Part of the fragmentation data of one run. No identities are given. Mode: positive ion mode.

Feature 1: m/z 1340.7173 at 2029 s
1324.2410: 4
1322.9802: 4
1304.5294: 16
1300.5862: 12
1297.7346: 31
1282.8920: 14
1281.6644: 11
1267.8081: 6
1253.9843: 7
1222.9805: 6
1204.4895: 10
1169.4869: 9
1119.8936: 14
1084.6312: 4
1064.3984: 4
1030.0537: 10
844.9888: 6
843.6959: 18
792.5179: 4
745.9775: 9
720.3723: 100
719.3870: 95
660.5248: 11
611.3899: 3
435.4223: 4
289.2415: 10

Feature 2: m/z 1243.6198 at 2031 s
1225.7657: 28
1213.5526: 17
1207.9681: 23
1183.6086: 11
1182.3119: 9
1158.8639: 13
1156.5669: 6
1155.1191: 5
1144.7328: 11
1126.8152: 8
1117.7644: 7
1103.6396: 7
1058.6934: 17
1034.2007: 19
1026.0198: 5
957.3690: 4
952.8251: 16
910.4882: 24
883.7568: 5
869.4298: 3
838.8801: 18
837.8073: 14
823.4199: 5
685.5060: 5
629.3292: 7
623.4071: 64
622.3837: 81
621.4476: 100
568.4925: 13
565.3474: 4
510.1183: 8
509.2394: 23

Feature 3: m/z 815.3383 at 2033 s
798.6432: 60
797.6331: 25
782.6655: 3
780.5983: 5
779.5546: 2
773.3535: 2
772.5803: 3
771.7207: 4
766.6554: 3
757.5151: 5
756.2032: 5
739.5815: 2
728.5697: 2
717.7527: 3
716.5781: 3
676.4872: 2
675.4832: 9
674.5912: 5
657.7025: 2
643.3650: 2
639.5299: 3
635.4174: 2
632.4514: 5
631.5732: 100
630.5670: 29
629.6708: 5
628.6074: 2
626.4847: 2
621.7870: 2
595.5800: 2
341.3052: 2
337.2457: 20
195.9534: 18
194.9427: 87
185.0830: 2
183.9777: 40

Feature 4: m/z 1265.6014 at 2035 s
646.3331: 2
645.3140: 56
644.3333: 100
643.3160: 57

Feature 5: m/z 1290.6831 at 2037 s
1272.8143: 100
1271.8444: 20
1260.8828: 31
1257.5258: 17
1241.0098: 20
1232.8740: 30
1204.1683: 32
1201.5393: 8
1199.4082: 44
1183.4424: 10
1159.7225: 18
1130.9482: 9
1052.0164: 5
1048.7695: 16
1026.6635: 12
1008.2235: 6
1002.5968: 9
983.9684: 8
873.8912: 23
855.5406: 29
841.4390: 12
768.9287: 16
683.1825: 23
637.5539: 4
636.1732: 16
627.2938: 11
501.4297: 15

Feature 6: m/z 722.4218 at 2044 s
623.3165: 5
622.3213: 2
337.2747: 1
335.2526: 1
186.0788: 1
185.0767: 2
184.0732: 19
102.1189: 2
101.1155: 31
100.1122: 100

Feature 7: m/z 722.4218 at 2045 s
705.5231: 13
704.4496: 65
692.2480: 2
690.5209: 2
688.6932: 2
687.6283: 3
681.0438: 4
677.5052: 5
666.3461: 2
664.7220: 3
662.4164: 3
659.6169: 3
641.5184: 2
636.5834: 2
624.4998: 17
623.3483: 100
622.4355: 34
621.3907: 9
581.5178: 12
579.7583: 10
537.4984: 2
533.4575: 3
496.3678: 37
479.9030: 3
478.4186: 23
469.3485: 2
468.3095: 8
450.4485: 4
438.1918: 2
388.3223: 16
386.2861: 17
364.3037: 3
359.2712: 3
337.2960: 7
335.2312: 2
184.0592: 25

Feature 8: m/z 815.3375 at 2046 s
798.0946: 1
630.5560: 4
207.9977: 3
195.0361: 74
185.0769: 5
184.0734: 100
164.0241: 1
134.9768: 1
125.0003: 2
116.9682: 30

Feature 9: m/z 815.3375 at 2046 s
798.3202: 2
797.5787: 16
796.6191: 21
782.6581: 1
779.5721: 2
778.6166: 3
771.5841: 2
756.6157: 2
755.5016: 4
747.6021: 1
728.5276: 1
727.5171: 1
717.8278: 2
716.6675: 2
715.6012: 1
685.3470: 1
674.6110: 4
673.7186: 3
643.6969: 1
634.5380: 1
631.4027: 3
630.6101: 84
629.6196: 36
628.8003: 5
608.6537: 2
607.8436: 2
603.4028: 2
602.3332: 1
595.4913: 5
594.3440: 11
496.3596: 2
479.4045: 1
478.3377: 2
194.9608: 100
185.0530: 2
184.0004: 21

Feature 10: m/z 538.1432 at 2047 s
531.6002: 6
482.3512: 7
478.8659: 11
419.8512: 13
417.0345: 83
416.0333: 9
361.0243: 17
360.8376: 7
346.9747: 28
345.9749: 12
344.9745: 16
343.0144: 14
342.0173: 8
328.9594: 11
327.2419: 6
301.0588: 95
300.0633: 35
299.0615: 97
283.0481: 80
282.0517: 31
281.0510: 67
235.2440: 8
225.0586: 9
223.0772: 13
221.0827: 10
188.0133: 6
184.0733: 16
172.9394: 6
170.8926: 7
167.0556: 18
151.0415: 23
150.0434: 14
149.0450: 100
113.0462: 7
104.1070: 48
94.1071: 7

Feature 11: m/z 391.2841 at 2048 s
374.2727: 2
373.3609: 9
355.3022: 1
346.3034: 1
345.1499: 1
335.2550: 1
333.2752: 1
279.0995: 98
278.2845: 3
261.1388: 19
260.1654: 3
233.0573: 2
166.9477: 19
148.9446: 100
113.0712: 37
71.1011: 13

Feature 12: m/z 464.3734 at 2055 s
447.1334: 97
421.9318: 33
401.4732: 37
391.0697: 47
362.0859: 36
341.0748: 50
336.3961: 33
324.3180: 39
273.2023: 32
238.9977: 31
184.0729: 78
171.1407: 51
149.0229: 77
124.9997: 70
111.0795: 38
100.1120: 100
100.1024: 33

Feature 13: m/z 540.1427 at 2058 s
532.1782: 4
524.0967: 3
523.2053: 100
522.3820: 40
521.6989: 7
507.0705: 22
505.4761: 2
504.3240: 2
495.3668: 39
494.5319: 6
482.2599: 6
480.4730: 3
479.3955: 2
477.4344: 27
476.5447: 4
469.3252: 2
461.2764: 2
459.4787: 10
455.1515: 4
453.3017: 3
449.4747: 5
441.3552: 2
437.2138: 7
435.2482: 4
385.3410: 2
328.2004: 2
308.2852: 2
284.9872: 2
284.2754: 3
283.1361: 4
281.2021: 2
268.2191: 2
255.2607: 3
207.1729: 2
204.2003: 2
191.1481: 2

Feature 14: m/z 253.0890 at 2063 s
236.8115: 2
236.1368: 2
235.1403: 83
225.1663: 3
223.1974: 2
217.1547: 22
210.9616: 100
207.1816: 11
199.1876: 1
196.9211: 11
194.9684: 76
192.9781: 16
192.1134: 2
183.0722: 1
180.0819: 1
179.1323: 4
176.9885: 3
175.1138: 4
169.0322: 3
165.1552: 2
163.1459: 2
155.0172: 2
153.0744: 1
151.1739: 4
149.0814: 7
144.1820: 2
136.9797: 6
127.0899: 3
125.1332: 2
123.0845: 3
111.1114: 3
103.1000: 1
99.1136: 2
97.1113: 2
83.0750: 2
59.0722: 41

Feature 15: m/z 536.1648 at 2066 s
449.1522: 2
415.0368: 34
393.0869: 1
359.0287: 13
355.0697: 2
344.9763: 28
341.0179: 9
326.9654: 10
299.0619: 100
283.0302: 2
281.0513: 82
239.0948: 6
225.0429: 5
223.0633: 11
221.0841: 12
167.0553: 12
149.0449: 65
147.0656: 6
100.1124: 1

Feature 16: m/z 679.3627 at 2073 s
662.4999: 24
661.4611: 100
660.7470: 22
643.6015: 20
637.0488: 8
633.4815: 20
628.1317: 12
623.4295: 13
621.4892: 23
619.5872: 24
616.6160: 19
615.5020: 8
605.3434: 12
604.6469: 10
603.3721: 13
601.5093: 7
598.4910: 12
591.5089: 7
581.5947: 13
580.3519: 12
577.6269: 8
561.5775: 7
549.4423: 12
548.4441: 8
540.1126: 9
494.3533: 21
453.2640: 10
426.9461: 8
423.3389: 12
387.3439: 8
379.3661: 8
367.2038: 8
357.0918: 8
297.2564: 8
183.9819: 10
154.8663: 8

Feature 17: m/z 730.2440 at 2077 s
712.5786: 3
711.7778: 2
671.4297: 1
670.5179: 1
669.6895: 1
667.0426: 47
651.0830: 6
589.5134: 11
545.6183: 2
519.1594: 12
503.2636: 2
463.0977: 3
445.9151: 2
445.1020: 100
429.9524: 2
429.0791: 94
389.1557: 1
371.8627: 1
371.0440: 60
355.8695: 1
355.0162: 42
340.9814: 7
315.1322: 2
297.0203: 18
281.0154: 16
266.9435: 5
222.9713: 17
206.9184: 7
183.9587: 4

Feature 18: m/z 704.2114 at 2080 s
688.5870: 6
687.4373: 6
686.4584: 66
685.5403: 25
672.3802: 7
669.1673: 100
653.0536: 17
619.1256: 6
563.5409: 15
521.2726: 19
519.4187: 14
465.0795: 6
448.2587: 5
447.0643: 86
446.0897: 27
445.1620: 41
431.0429: 42
430.1159: 22
428.9916: 19
386.1215: 6
378.7462: 6
373.1744: 25
372.2370: 16
371.0710: 23
357.1439: 10
355.9343: 6
355.2260: 13
341.1061: 7
299.1127: 6
298.1457: 7
297.0271: 11
281.1129: 15
224.9936: 9
223.0202: 20
185.0419: 7
184.0416: 73

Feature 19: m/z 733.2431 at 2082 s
715.5704: 4
714.7523: 4
670.1718: 59
669.3607: 14
654.2673: 8
522.2146: 6
521.1965: 4
448.1299: 53
447.1244: 44
446.1542: 43
445.1546: 15
432.0945: 59
431.0956: 43
430.0899: 32
429.1144: 15
374.1010: 25
373.0717: 32
372.1023: 32
371.1077: 16
358.0717: 15
357.0497: 20
356.0738: 15
355.0650: 9
300.0884: 4
299.1284: 7
297.0634: 10
284.0647: 5
283.0072: 6
282.0822: 6
281.0443: 6
225.0359: 7
224.0975: 7
223.0401: 10
207.1438: 4
184.9849: 8
184.0208: 100

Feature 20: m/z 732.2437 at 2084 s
714.6244: 3
669.1399: 69
668.1703: 9
653.1139: 13
521.1827: 12
520.0460: 7
447.1545: 100
446.1262: 34
445.1024: 50
431.1006: 93
430.1041: 31
429.1184: 43
373.0602: 41
372.0515: 27
371.0668: 34
357.0964: 38
356.1490: 12
355.0830: 36
343.0732: 5
341.2158: 4
317.1057: 3
316.0594: 3
315.1984: 4
299.0837: 8
298.1555: 5
297.1197: 17
283.0941: 13
282.0577: 10
281.0508: 7
267.0664: 3
225.0398: 7
224.1471: 7
223.1140: 19
208.9920: 4
207.0470: 6
183.9900: 42

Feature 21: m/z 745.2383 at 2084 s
736.1335: 32
728.3744: 23
727.6007: 100
686.5690: 27
685.9255: 44
683.5223: 32
670.8118: 45
658.4517: 18
647.7476: 50
630.6903: 20
621.6698: 36
604.7259: 32
601.5305: 24
580.1331: 34
560.4719: 22
557.3858: 18
556.1735: 16
551.0303: 22
531.6547: 17
528.4965: 17
509.5410: 27
503.2992: 18
482.3630: 16
470.3054: 17
463.2895: 22
447.3094: 19
433.2809: 23
417.3657: 16
415.0985: 22
409.2180: 20
403.3542: 31
384.4410: 29
361.3857: 27
356.1050: 25
299.0272: 24
184.0922: 93

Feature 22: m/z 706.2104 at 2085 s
688.4611: 11
686.8911: 3
671.1929: 70
669.8558: 4
661.5334: 4
655.2248: 6
646.4135: 5
625.6534: 3
523.1989: 4
449.1747: 29
448.3198: 5
447.1651: 28
446.1624: 8
433.1091: 17
432.0474: 7
431.2177: 9
375.0663: 3
373.2123: 12
372.1597: 3
371.2860: 8
364.2129: 6
359.1369: 3
358.0673: 7
357.0752: 7
356.2415: 4
355.2791: 3
343.3123: 3
319.2113: 5
317.2475: 5
315.1302: 3
298.9880: 7
298.0728: 4
282.9699: 3
225.0020: 5
223.0889: 3
184.0423: 100

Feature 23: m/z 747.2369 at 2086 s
730.7659: 8
729.6630: 19
728.7438: 12
712.7000: 3
688.4659: 3
687.6052: 4
686.6716: 2
659.5774: 3
653.2345: 2
649.5308: 17
623.8608: 2
617.4415: 5
606.6245: 9
604.6190: 4
595.4835: 2
581.2156: 2
562.5510: 2
524.5236: 2
503.3955: 3
490.4289: 2
487.3275: 2
478.3522: 4
469.2808: 2
465.2539: 2
463.2059: 4
459.1098: 2
432.0244: 2
389.3625: 2
388.2694: 6
387.2309: 2
386.2416: 4
362.2456: 2
360.3439: 2
359.3773: 2
185.0298: 3
183.9755: 100

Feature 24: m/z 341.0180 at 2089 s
326.0027: 20
324.8753: 58
323.2937: 100
313.3322: 2
306.2495: 6
305.3152: 45
304.3704: 5
299.1958: 3
296.0452: 3
295.2354: 4
285.2714: 6
281.3267: 12
270.2711: 3
267.2789: 3
259.1107: 2
255.2735: 3
253.2733: 3
240.2093: 2
228.2106: 3
227.1888: 3
221.2289: 2
211.0022: 3
209.1421: 6
199.1542: 4
195.1736: 2
193.2232: 2
192.1145: 2
185.1630: 3
184.1136: 2
164.2124: 2
153.0728: 2
151.1253: 2
138.1366: 4
123.0998: 2
111.1173: 2
97.1333: 3

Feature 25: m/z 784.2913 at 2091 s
767.6769: 6
766.5745: 33
765.6016: 19
762.6467: 4
741.5762: 10
725.5878: 13
724.5620: 27
710.4888: 3
697.5970: 12
692.6451: 4
686.6498: 7
666.7251: 4
660.6298: 5
643.5482: 27
642.6125: 3
625.9370: 3
611.1074: 3
600.6892: 4
599.6270: 69
577.6395: 7
566.4421: 5
528.3251: 3
516.5615: 4
500.2679: 3
454.4038: 3
445.0048: 3
429.0672: 5
421.3881: 15
403.4064: 4
390.3411: 3
364.2125: 10
341.2238: 3
269.2639: 3
207.9916: 12
184.9992: 20
184.0032: 100

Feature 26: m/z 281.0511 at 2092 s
281.0515: 100
266.9991: 3
265.0200: 14
254.9627: 1

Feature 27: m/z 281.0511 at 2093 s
263.2215: 100
253.1739: 7
246.1891: 4
245.1920: 22
244.1938: 4
239.2538: 3
238.1606: 2
237.1343: 6
235.1830: 12
233.1624: 1
225.1138: 3
223.1714: 6
221.1447: 35
219.2616: 4
211.1514: 1
207.1367: 8
205.1839: 2
203.1922: 3
193.7799: 1
193.1572: 6
191.2002: 2
185.1908: 4
183.1552: 1
179.0212: 9
169.1092: 3
165.0485: 3
163.1181: 2
154.0799: 2
153.1711: 2
151.1349: 5
149.0729: 3
143.1793: 2
137.1144: 2
125.1418: 4
123.1494: 9
105.0740: 7

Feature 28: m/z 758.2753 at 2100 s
741.2303: 3
740.5219: 6
739.8330: 4
722.3033: 2
713.3638: 2
702.5520: 1
700.6864: 2
699.4924: 10
698.5107: 28
695.4382: 1
684.5275: 2
659.5968: 1
637.4377: 1
617.6177: 12
616.8077: 1
615.5704: 1
599.7487: 2
574.8501: 3
573.6189: 4
518.1785: 1
504.2131: 1
503.0315: 39
496.4753: 2
429.0640: 20
420.2504: 2
415.1104: 3
371.1596: 1
355.0915: 6
340.9705: 8
280.9874: 40
266.9516: 2
221.0976: 1
186.0282: 2
184.9461: 7
183.9648: 100

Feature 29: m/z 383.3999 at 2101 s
366.3774: 40
365.2954: 100
355.3055: 13
351.4077: 31
347.3456: 15
339.1276: 17
338.3638: 100
337.4021: 32
327.1777: 44
325.2083: 16
323.2175: 39
305.2897: 13
301.2857: 19
299.1618: 25
287.2180: 14
285.3271: 13
277.2500: 14
273.2920: 27
271.2826: 35
267.1746: 17
253.2337: 14
247.2788: 61
243.1731: 41
233.2854: 22
207.1446: 12
203.2144: 25
193.2285: 15
189.1573: 45
176.0993: 32
175.1198: 31
161.0658: 33
153.1447: 13
149.1497: 16
147.0632: 27
137.0981: 13
103.0204: 44

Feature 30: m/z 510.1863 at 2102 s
357.0692: 1
313.0948: 4
312.0995: 1
311.0976: 2
239.0759: 80
238.0797: 34
237.0792: 100
163.0604: 2

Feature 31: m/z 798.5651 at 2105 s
798.5573: 4
781.5320: 4
780.6022: 100
762.5732: 1
739.5035: 12
738.5624: 1
658.4921: 2
657.6344: 7
640.4919: 1
639.6437: 2
613.5770: 9
558.3408: 1
390.4454: 1
185.1474: 1
184.0264: 15

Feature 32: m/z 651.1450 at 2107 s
643.1253: 14
633.4011: 100
632.5432: 22
615.6572: 17
606.5775: 37
605.3440: 39
595.3302: 77
593.4460: 30
591.4269: 34
588.6234: 11
587.6116: 11
577.4115: 19
575.4934: 21
563.3518: 23
531.5446: 13
521.2958: 15
510.7281: 17
505.2988: 15
497.3837: 29
493.2901: 28
489.0490: 45
469.3668: 19
466.3861: 23
429.2679: 29
385.1403: 11
369.4373: 20
367.3128: 43
355.0748: 21
353.3178: 15
345.3028: 12
341.3797: 57
266.9939: 12
221.0200: 12
184.0612: 57
181.0650: 12
143.0407: 15

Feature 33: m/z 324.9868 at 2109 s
307.2655: 100
306.3372: 29
293.3380: 5
289.2538: 16
283.2876: 8
281.1509: 4
280.3162: 11
279.3404: 37
271.2695: 3
269.2329: 7
267.1723: 9
265.1510: 16
264.2147: 6
262.0926: 3
260.1157: 2
259.2573: 2
249.1612: 4
247.1983: 8
239.2402: 3
225.0898: 2
217.0637: 3
211.1925: 9
208.2437: 6
199.0797: 3
197.1444: 4
192.9997: 3
173.1261: 4
169.0915: 5
165.0569: 2
163.1652: 4
155.0338: 2
149.1356: 3
139.1212: 11
136.9723: 5
124.0687: 2
121.0858: 7

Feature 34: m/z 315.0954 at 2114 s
306.3062: 8
298.3139: 27
297.2622: 100
283.3083: 6
280.2220: 3
279.1761: 3
274.0758: 5
273.2136: 4
272.1071: 3
271.1072: 3
270.2171: 33
268.2944: 3
259.1620: 8
257.2471: 7
256.1208: 7
255.1322: 5
251.0287: 3
243.2085: 4
242.2972: 13
241.1812: 27
237.2855: 6
227.2474: 5
207.0292: 8
187.0837: 6
185.8452: 4
185.1806: 9
173.8262: 3
163.0613: 3
157.1397: 7
155.0412: 2
151.0393: 3
149.0720: 2
124.0223: 5
123.1196: 9
117.0925: 4
97.0503: 4

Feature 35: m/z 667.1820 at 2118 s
652.3589: 3
651.4080: 12
650.4661: 18
649.6370: 3
633.4141: 2
625.4965: 2
623.9587: 5
623.3287: 100
622.4164: 18
619.4518: 2
611.4702: 2
610.5269: 3
608.3243: 7
605.6321: 10
594.6759: 4
592.1832: 3
587.5283: 3
581.2722: 2
580.5881: 2
571.3799: 2
570.6140: 2
545.7081: 3
544.5276: 2
542.5820: 2
538.5832: 2
488.8395: 2
483.3712: 18
430.1227: 2
381.4262: 2
369.3092: 2
337.3358: 2
312.3516: 2
302.2401: 2
184.1369: 2
173.0694: 2
141.0631: 2

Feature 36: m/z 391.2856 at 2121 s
373.3228: 6
333.1985: 1
331.2146: 1
328.2156: 1
289.2031: 1
279.1133: 94
277.8763: 1
261.1639: 25
251.1910: 1
233.1263: 2
166.9740: 20
148.9698: 100
113.0464: 36
71.0950: 11

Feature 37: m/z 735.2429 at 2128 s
717.7247: 2
672.1139: 13
609.5457: 1
524.2075: 2
496.3799: 3
479.3236: 1
464.1710: 1
450.0722: 5
449.1343: 6
448.1215: 8
447.2998: 5
446.2111: 2
434.0950: 4
433.0665: 6
432.1023: 8
431.0533: 4
430.1835: 2
376.1456: 1
375.1167: 3
374.0303: 6
373.1304: 3
372.0574: 1
359.9606: 2
359.0205: 2
358.0494: 2
357.1068: 3
356.3033: 1
317.1282: 1
300.0628: 1
299.0538: 1
283.0891: 1
225.0584: 2
224.0271: 1
184.8875: 10
183.9431: 100

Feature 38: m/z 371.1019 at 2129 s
355.0828: 100
354.2981: 1
353.0960: 9
352.2760: 1
328.9807: 37
326.2046: 1
315.1861: 2
314.1508: 4
310.9509: 5
294.9622: 4
269.0160: 2
259.1141: 17
241.1235: 4
194.9934: 9
147.0694: 3
129.0302: 4

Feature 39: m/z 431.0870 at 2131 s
431.0881: 5
361.0263: 97
360.0294: 15
359.0291: 18
344.9964: 4
343.0160: 72
342.0195: 10
341.0181: 12
326.9843: 11
325.9890: 2
312.2938: 1
311.2954: 7
227.0398: 5
226.0434: 2
225.0432: 5
210.9501: 7
208.9534: 15
169.0523: 3
168.0549: 1
167.0558: 7
151.0418: 15
150.0436: 6
149.0450: 46
147.0659: 4
98.9844: 100

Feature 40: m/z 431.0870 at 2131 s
415.1515: 1
413.3571: 4
389.0319: 1
371.2216: 1
368.2411: 2
367.3496: 2
361.0504: 2
358.8902: 1
343.9481: 3
342.9803: 100
341.9858: 15
340.9810: 19
320.8348: 26
318.9832: 12
311.3187: 3
307.2791: 2
293.2233: 1
236.9947: 4
210.9070: 2
208.9218: 2

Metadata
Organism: Mus musculus
MS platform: LTQ Orbitrap Velos Pro
This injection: material: lung; method: lipidomics LC-MS/MS positive mode, LTQ Orbitrap Velos Pro; time: 1 days
Data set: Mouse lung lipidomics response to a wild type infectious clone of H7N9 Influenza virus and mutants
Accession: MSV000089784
